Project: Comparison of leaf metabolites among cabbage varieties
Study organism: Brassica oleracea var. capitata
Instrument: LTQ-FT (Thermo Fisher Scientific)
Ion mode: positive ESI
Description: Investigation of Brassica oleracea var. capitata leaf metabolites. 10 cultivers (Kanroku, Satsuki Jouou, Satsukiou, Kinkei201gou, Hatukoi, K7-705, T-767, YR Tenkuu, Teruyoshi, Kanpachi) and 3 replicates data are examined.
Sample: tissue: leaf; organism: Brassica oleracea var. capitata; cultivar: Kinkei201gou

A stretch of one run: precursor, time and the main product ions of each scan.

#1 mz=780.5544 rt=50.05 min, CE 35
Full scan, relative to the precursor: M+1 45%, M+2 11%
333.009|14  338.206|24  369.152|16  414.361|17  500.420|100  502.424|99  518.162|52  520.365|30  568.332|33  572.027|13
586.425|87  604.161|16  617.381|42  618.388|18  633.042|11  650.410|12  667.401|33  668.403|24  681.603|11  734.619|13
761.374|42  762.324|29

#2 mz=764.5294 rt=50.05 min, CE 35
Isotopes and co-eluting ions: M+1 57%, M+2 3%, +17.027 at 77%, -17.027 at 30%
269.190|7  307.284|8  333.001|13  335.258|6  345.306|5  373.230|5  485.741|9  493.712|6  553.489|10  567.519|5
577.435|6  585.405|100  617.601|5  633.941|10  651.478|43  652.428|62  686.740|6  706.066|5  728.994|12  729.769|13
745.303|5  746.418|8

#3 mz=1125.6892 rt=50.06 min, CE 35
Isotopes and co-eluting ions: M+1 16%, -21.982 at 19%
995.541|8  996.599|4  1038.733|3  1066.608|100  1067.623|55  1096.690|3  1106.653|22  1107.650|15

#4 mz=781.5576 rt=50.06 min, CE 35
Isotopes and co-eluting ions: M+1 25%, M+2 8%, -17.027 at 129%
329.168|35  428.942|30  441.300|40  459.250|19  500.481|92  501.261|56  502.451|100  503.689|49  518.174|99  520.470|93
521.457|22  571.072|29  592.716|18  600.545|38  611.745|18  661.510|26  669.635|60  698.352|42  722.304|24  722.912|20
723.689|18  763.740|40

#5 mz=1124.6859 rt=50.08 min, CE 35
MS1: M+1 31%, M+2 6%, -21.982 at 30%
994.576|9  995.586|7  1038.679|4  1065.633|97  1066.590|100  1095.622|4  1105.656|23  1106.656|25

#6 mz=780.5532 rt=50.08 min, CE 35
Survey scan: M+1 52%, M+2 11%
282.150|8  292.981|8  379.948|9  476.422|11  481.981|7  495.212|4  502.528|100  518.143|15  520.417|49  524.378|3
549.163|18  586.457|15  597.428|11  617.905|16  618.574|25  667.939|45  668.621|5  697.577|37  705.407|18  706.107|8
750.609|8  762.723|19

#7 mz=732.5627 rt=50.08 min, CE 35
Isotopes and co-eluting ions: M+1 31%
552.475|9  570.332|100  598.398|8  611.110|4  620.340|41  646.469|3  714.334|4  715.261|4

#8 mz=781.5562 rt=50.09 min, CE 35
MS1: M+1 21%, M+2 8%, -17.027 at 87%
280.955|41  283.259|25  330.161|19  442.204|52  447.068|55  450.302|19  501.336|39  502.378|76  503.156|76  516.850|72
518.662|78  519.459|44  573.332|95  646.505|22  650.537|25  662.341|25  669.402|100  683.331|21  722.440|57  744.008|81
754.661|37  763.174|79

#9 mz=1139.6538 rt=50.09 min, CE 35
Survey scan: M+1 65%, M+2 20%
1010.521|4  1053.647|4  1081.564|100  1121.591|38

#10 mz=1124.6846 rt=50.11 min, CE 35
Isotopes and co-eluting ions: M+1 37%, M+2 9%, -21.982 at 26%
863.660|3  994.599|7  995.696|6  1037.643|3  1038.620|3  1065.660|100  1066.644|93  1095.660|3  1096.777|4  1105.676|22
1106.763|22

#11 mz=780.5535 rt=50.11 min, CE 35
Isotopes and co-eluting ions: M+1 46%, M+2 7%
269.027|12  283.102|13  335.163|30  340.815|10  402.361|13  435.343|15  500.387|41  502.348|73  512.445|13  518.308|35
523.913|18  549.331|18  553.768|24  563.488|21  586.195|76  597.610|46  618.197|77  619.566|11  667.426|100  668.586|16
669.469|11  761.855|13

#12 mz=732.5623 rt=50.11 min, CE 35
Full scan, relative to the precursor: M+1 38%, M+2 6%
552.339|10  570.444|100  598.335|3  611.299|5  620.503|32  714.392|4

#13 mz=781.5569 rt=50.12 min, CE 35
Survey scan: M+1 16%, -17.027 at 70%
315.105|12  475.236|16  500.278|27  501.493|45  502.379|45  518.414|100  520.345|82  521.084|13  553.431|11  555.720|14
572.455|11  607.675|22  619.239|14  637.258|12  664.051|12  669.027|32  669.683|34  676.374|11  698.546|23  721.490|10
762.936|37  763.840|36

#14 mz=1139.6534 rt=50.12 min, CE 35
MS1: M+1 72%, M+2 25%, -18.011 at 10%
1010.491|4  1053.652|4  1081.596|100  1111.615|3  1121.630|36

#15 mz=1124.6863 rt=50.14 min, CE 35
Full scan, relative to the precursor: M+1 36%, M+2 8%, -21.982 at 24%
994.547|8  995.579|6  1037.602|4  1038.695|4  1065.641|100  1066.585|92  1095.698|4  1096.672|4  1105.677|23  1106.649|24

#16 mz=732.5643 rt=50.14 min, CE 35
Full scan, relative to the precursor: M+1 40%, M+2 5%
552.481|7  570.372|100  611.164|4  620.444|17  714.634|4

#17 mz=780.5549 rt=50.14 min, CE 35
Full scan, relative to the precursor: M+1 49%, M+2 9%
259.232|22  282.039|30  367.128|38  425.154|26  444.160|73  488.703|23  500.548|81  502.413|96  518.006|43  520.246|56
571.228|26  586.399|53  587.219|33  618.390|100  667.646|48  668.423|71  697.355|47  721.334|40  722.628|41  723.422|37
744.430|30  763.259|35

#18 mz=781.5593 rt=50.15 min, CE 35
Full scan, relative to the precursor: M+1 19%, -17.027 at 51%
464.456|13  500.336|100  501.462|20  502.473|74  503.426|51  518.289|69  520.222|54  521.240|9  568.486|15  569.530|8
573.286|15  584.407|8  587.547|12  618.570|8  648.464|12  669.320|36  720.264|16  721.764|19  745.510|19  747.064|13
753.236|15  763.489|20

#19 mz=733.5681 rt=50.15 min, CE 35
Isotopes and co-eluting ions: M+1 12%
501.482|4  535.241|4  553.301|14  570.363|26  571.443|100  599.414|4  621.467|54  690.132|4  705.368|5  715.464|8

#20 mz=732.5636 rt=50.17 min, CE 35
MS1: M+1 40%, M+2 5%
552.525|12  570.345|100  620.323|14  714.585|5

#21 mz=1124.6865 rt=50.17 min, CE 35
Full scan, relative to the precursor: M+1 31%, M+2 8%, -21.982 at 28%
994.580|4  995.627|6  1038.634|3  1065.630|54  1066.637|100  1105.735|13  1106.652|23

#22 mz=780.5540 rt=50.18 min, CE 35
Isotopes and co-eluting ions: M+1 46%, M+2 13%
263.188|46  285.088|17  327.964|15  373.274|26  464.282|25  486.204|27  500.437|35  502.569|100  518.257|14  548.737|61
563.572|17  568.639|14  586.777|31  597.539|15  618.227|36  623.693|44  668.633|21  680.039|30  697.391|23  722.280|18
744.370|35  762.522|53

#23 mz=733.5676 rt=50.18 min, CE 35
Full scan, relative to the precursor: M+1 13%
467.291|3  535.562|3  553.378|5  570.389|29  571.486|100  587.518|4  590.995|3  599.548|5  612.180|6  621.397|78
714.717|8  715.508|4  716.344|5

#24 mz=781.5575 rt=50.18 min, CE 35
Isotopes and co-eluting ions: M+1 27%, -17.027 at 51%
329.138|33  454.450|16  500.321|66  501.501|30  502.522|28  503.350|18  518.027|14  519.122|23  520.446|62  521.300|19
525.348|17  572.076|31  581.555|18  582.565|27  587.561|14  597.361|19  618.442|16  669.476|100  671.523|38  700.795|15
762.734|23  763.622|17

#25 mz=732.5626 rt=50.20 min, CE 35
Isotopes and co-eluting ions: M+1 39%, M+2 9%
552.482|10  570.333|100  620.319|15

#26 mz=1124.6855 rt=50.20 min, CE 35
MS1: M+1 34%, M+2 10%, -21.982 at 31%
994.521|5  995.646|7  1038.644|3  1065.631|70  1066.626|100  1096.723|4  1105.668|17  1106.671|24

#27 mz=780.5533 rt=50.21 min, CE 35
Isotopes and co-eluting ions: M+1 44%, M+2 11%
227.260|7  283.197|6  433.286|27  445.219|6  476.400|22  500.348|36  502.498|100  520.295|42  548.493|29  568.489|15
597.579|23  599.125|14  600.405|8  618.437|10  668.145|15  668.750|9  681.495|5  682.772|12  697.491|7  734.709|11
744.072|16  761.904|26

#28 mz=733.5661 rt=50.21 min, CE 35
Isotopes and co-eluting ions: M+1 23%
469.397|3  553.382|16  570.492|15  571.400|100  612.312|5  620.963|8  621.585|57  701.948|3  715.924|5

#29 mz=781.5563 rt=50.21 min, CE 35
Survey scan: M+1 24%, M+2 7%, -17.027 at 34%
343.196|16  451.144|22  500.163|90  500.882|30  502.477|100  503.335|17  518.151|62  518.911|12  520.406|86  553.294|43
555.436|10  583.254|19  597.524|18  601.151|16  620.467|19  651.479|23  668.681|27  684.687|20  685.661|20  698.494|13
738.554|14  763.405|22

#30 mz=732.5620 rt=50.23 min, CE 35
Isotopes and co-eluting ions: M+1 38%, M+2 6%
552.494|9  570.337|100  619.376|4  620.480|6

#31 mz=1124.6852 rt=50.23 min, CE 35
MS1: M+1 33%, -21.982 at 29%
994.606|6  995.615|7  1037.700|3  1038.655|4  1065.649|100  1066.638|98  1095.670|4  1096.715|4  1105.666|24  1106.653|24

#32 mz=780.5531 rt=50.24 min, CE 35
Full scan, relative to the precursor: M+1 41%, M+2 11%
350.299|20  422.005|26  425.284|13  446.395|12  500.506|66  502.275|100  507.333|24  512.965|15  520.279|43  547.232|23
586.350|14  599.551|13  606.279|42  617.419|11  618.350|48  621.331|26  668.481|22  682.599|17  697.453|19  733.422|24
752.278|13  762.240|24

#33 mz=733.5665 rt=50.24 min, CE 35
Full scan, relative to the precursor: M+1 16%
477.482|3  540.890|5  553.608|7  570.859|57  571.533|100  620.831|4  621.440|57  672.433|4  716.065|7  716.808|3

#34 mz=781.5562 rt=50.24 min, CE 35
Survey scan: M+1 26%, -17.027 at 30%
263.295|6  410.037|10  425.410|14  500.375|58  501.328|29  502.462|100  508.331|12  518.226|32  519.215|8  520.348|31
521.243|34  553.104|45  573.552|13  593.776|11  597.359|19  663.398|6  669.596|31  722.739|18  723.535|11  733.335|6
745.272|13  763.420|22

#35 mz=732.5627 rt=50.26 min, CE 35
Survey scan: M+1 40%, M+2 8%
552.482|8  570.417|100  620.440|6

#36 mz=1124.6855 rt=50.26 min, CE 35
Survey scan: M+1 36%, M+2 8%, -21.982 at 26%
994.501|4  995.654|8  1038.648|4  1065.747|48  1066.635|100  1096.726|4  1105.764|10  1106.657|26

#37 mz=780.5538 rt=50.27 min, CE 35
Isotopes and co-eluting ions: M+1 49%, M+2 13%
327.276|14  341.189|10  449.289|7  500.457|55  502.276|100  518.359|22  524.349|13  551.359|11  586.545|20  587.349|13
597.624|35  598.901|12  608.680|16  618.365|26  650.471|13  667.340|19  668.190|16  668.816|64  698.482|15  722.605|7
743.937|9  762.137|29

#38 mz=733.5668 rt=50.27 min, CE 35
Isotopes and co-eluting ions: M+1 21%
357.272|3  378.408|4  520.290|5  535.183|3  553.445|11  570.682|37  571.455|100  599.414|9  621.502|74  677.623|7
689.715|7  715.115|4  715.963|8

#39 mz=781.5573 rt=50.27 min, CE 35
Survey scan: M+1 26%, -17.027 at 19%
282.309|20  333.331|28  368.882|28  395.142|18  500.439|65  501.593|100  502.362|71  503.529|20  518.025|65  520.422|64
525.192|16  563.301|21  575.522|28  593.765|15  597.377|60  598.490|49  672.528|81  719.256|22  722.480|36  747.448|23
763.551|64  765.849|13

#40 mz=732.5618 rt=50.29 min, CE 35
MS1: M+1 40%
552.405|10  570.339|100  619.651|3  620.408|8  714.610|4

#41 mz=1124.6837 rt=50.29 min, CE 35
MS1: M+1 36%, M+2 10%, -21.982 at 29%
994.592|6  995.587|7  1037.635|3  1038.674|5  1065.619|82  1066.625|100  1095.627|3  1096.600|3  1105.731|18  1106.670|26

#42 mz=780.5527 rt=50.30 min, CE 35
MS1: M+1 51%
252.285|8  327.403|13  334.659|7  356.944|15  411.290|14  495.431|6  500.295|100  502.540|22  518.207|9  520.296|87
521.359|6  522.659|13  537.369|15  565.306|16  585.390|12  597.562|7  664.419|10  668.525|51  682.288|23  697.338|8
761.498|7  762.475|23

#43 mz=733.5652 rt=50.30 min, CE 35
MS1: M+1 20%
324.033|4  468.134|4  522.188|8  570.437|24  571.438|93  572.140|4  598.674|7  599.354|7  611.737|7  621.540|100
623.039|3  716.136|10  725.061|3

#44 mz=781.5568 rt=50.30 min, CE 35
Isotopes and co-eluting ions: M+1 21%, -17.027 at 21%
333.056|20  375.653|24  425.109|23  494.255|14  500.247|66  501.350|31  502.367|100  503.398|56  513.776|36  518.189|50
519.311|15  520.539|69  571.254|27  597.756|19  605.632|11  655.538|13  668.353|54  670.861|18  683.618|24  745.624|20
763.213|19  764.572|30

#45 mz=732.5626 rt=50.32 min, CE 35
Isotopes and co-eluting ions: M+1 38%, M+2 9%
552.548|7  569.867|15  570.490|100  619.387|4  620.467|7  714.535|3

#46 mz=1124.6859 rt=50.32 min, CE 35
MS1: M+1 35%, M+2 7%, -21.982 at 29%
994.614|6  995.616|6  1038.556|4  1065.647|85  1066.636|100  1095.663|4  1096.599|4  1105.717|17  1106.642|22

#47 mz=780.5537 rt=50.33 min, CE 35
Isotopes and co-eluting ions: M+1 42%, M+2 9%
384.453|13  425.263|15  500.488|100  502.263|52  505.131|34  518.286|44  519.432|4  520.651|8  545.223|14  572.590|6
581.553|11  585.950|11  586.656|8  597.332|22  612.353|17  618.381|7  623.675|32  668.520|56  720.485|9  722.329|9
748.750|8  763.009|11

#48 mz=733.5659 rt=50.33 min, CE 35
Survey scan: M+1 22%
451.540|3  535.126|3  553.425|6  570.736|38  571.447|100  611.990|3  621.442|88  690.417|4  715.433|7

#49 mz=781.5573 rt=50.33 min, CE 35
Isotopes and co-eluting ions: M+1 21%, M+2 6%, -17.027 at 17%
500.247|85  502.518|64  518.225|33  519.315|28  520.363|59  521.425|29  529.352|27  539.977|16  540.748|15  553.328|39
587.814|24  597.498|18  605.542|15  668.376|25  669.388|100  675.403|22  698.111|22  702.674|15  734.372|15  749.286|21
754.633|16  763.455|76

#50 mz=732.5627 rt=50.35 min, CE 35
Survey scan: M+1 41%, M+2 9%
552.459|6  570.326|100  619.423|3  620.452|7

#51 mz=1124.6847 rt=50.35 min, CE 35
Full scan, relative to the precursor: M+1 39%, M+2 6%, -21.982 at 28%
994.539|8  995.650|6  1037.642|4  1038.607|3  1065.654|100  1066.634|93  1095.621|5  1096.745|4  1105.665|23  1106.639|25

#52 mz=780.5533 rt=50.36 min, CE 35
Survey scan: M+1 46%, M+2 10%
287.231|13  326.846|38  357.297|18  430.974|23  432.008|13  449.421|14  500.474|45  502.337|100  506.451|15  518.240|64
520.218|94  521.461|12  551.602|39  568.220|15  597.290|100  649.151|23  656.493|30  667.343|84  668.327|23  672.731|14
697.726|12  744.581|47

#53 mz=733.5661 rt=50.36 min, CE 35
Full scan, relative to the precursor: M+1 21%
454.977|4  481.117|3  571.169|100  571.985|5  620.793|4  621.498|61  706.287|5  715.564|7  716.418|4

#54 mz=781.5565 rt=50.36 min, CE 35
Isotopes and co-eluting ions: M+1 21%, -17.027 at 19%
273.270|13  279.861|15  331.412|26  433.514|27  500.350|84  501.417|26  502.498|74  503.444|16  518.445|27  519.398|27
520.369|100  521.548|17  525.377|18  541.381|13  553.249|34  572.310|17  597.610|53  619.321|15  668.670|15  669.635|27
701.770|18  763.890|22

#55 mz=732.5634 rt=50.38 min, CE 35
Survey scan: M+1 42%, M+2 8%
552.536|9  570.368|100  620.529|4

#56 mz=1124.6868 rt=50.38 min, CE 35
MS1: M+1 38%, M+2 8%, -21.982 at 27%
994.606|9  995.651|6  1037.688|3  1038.754|3  1065.686|100  1066.628|86  1095.609|4  1105.660|25  1106.642|22

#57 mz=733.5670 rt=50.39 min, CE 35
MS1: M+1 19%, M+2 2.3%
337.235|4  540.537|3  553.514|12  570.639|29  571.484|96  581.179|4  599.353|4  612.398|3  619.484|4  621.344|100
628.314|5  650.471|4  655.479|3  689.490|6  697.226|4  706.417|5

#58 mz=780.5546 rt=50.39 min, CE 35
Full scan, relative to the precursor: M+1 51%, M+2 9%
309.385|40  421.936|33  451.543|36  471.419|26  493.946|23  500.370|100  502.240|88  506.774|78  518.215|36  520.354|83
532.915|75  551.388|92  572.204|84  589.737|23  597.573|37  618.425|86  667.601|91  668.608|47  697.121|59  721.573|52
744.793|24  762.380|49

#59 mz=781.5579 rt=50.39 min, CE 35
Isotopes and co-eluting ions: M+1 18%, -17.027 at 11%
373.105|32  425.191|16  500.468|49  501.355|98  502.534|26  503.294|14  518.258|100  519.190|26  520.192|48  525.529|14
527.299|21  553.440|95  572.334|20  597.547|22  665.560|15  669.447|73  686.158|13  699.356|14  701.275|19  744.482|19
748.609|18  750.444|18

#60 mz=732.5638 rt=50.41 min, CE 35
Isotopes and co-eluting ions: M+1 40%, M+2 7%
552.452|7  570.349|100  619.381|5  620.491|6  714.298|3

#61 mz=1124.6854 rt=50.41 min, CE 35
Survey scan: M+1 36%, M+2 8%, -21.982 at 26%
994.566|8  995.609|6  1037.568|3  1038.651|4  1065.616|95  1066.617|100  1095.607|3  1096.636|3  1105.651|19  1106.627|24

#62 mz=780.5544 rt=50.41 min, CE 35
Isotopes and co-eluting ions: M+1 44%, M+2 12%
258.949|18  372.749|13  500.234|98  502.557|100  506.945|23  518.319|91  520.406|77  551.735|18  575.726|24  595.537|36
597.692|53  600.212|27  623.399|15  641.284|15  667.662|84  668.447|55  685.402|13  697.439|19  714.371|12  721.313|13
751.496|18  762.579|12

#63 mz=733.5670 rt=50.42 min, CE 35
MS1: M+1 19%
483.365|4  505.552|5  521.023|6  535.483|3  553.532|9  570.335|23  571.398|100  600.854|7  617.325|4  618.765|3
621.437|90  635.430|9  659.467|5  689.620|3  715.403|7
